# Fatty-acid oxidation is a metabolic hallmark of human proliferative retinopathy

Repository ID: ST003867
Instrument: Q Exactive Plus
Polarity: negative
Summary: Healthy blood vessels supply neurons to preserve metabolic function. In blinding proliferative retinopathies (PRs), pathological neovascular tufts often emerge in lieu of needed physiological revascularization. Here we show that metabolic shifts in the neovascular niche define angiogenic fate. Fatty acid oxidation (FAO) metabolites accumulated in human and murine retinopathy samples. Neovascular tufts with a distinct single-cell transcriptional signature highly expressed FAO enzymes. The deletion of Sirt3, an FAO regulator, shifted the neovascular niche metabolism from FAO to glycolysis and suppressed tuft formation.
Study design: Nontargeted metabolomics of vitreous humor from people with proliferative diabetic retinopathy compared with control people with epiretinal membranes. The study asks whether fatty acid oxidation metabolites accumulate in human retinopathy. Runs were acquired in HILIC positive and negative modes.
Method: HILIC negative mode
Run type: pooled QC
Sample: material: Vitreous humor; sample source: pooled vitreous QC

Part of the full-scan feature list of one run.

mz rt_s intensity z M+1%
248.973 901 1.2e7 - -
89.024 916 2.5e6 - -
89.024 918 2.4e6 - -
89.024 921 2.3e6 - -
76.970 925 2.2e6 - -
175.043 926 3.9e7 - -
76.970 928 2.4e6 - -
89.024 929 2.3e6 - -
94.981 929 6.0e6 - -
89.025 929 2.1e6 - -
76.970 932 2.7e6 - -
89.024 933 2.3e6 - -
76.970 936 3.3e6 - -
89.024 938 2.2e6 1 5
76.970 938 2.9e6 - -
76.970 943 3.6e6 - -
108.996 946 1.2e7 - -
76.970 946 3.8e6 - -
90.986 947 2.3e6 - -
90.986 947 2.2e6 - -
76.970 949 3.6e6 - -
76.970 950 3.7e6 - -
90.986 951 2.4e6 - -
123.012 953 2.7e6 - -
90.986 953 2.4e6 - -
90.986 954 2.3e6 - -
90.986 955 2.3e6 - -
90.986 956 2.3e6 - -
76.970 957 3.8e6 - -
175.043 957 4.6e7 - -
76.970 958 3.7e6 - -
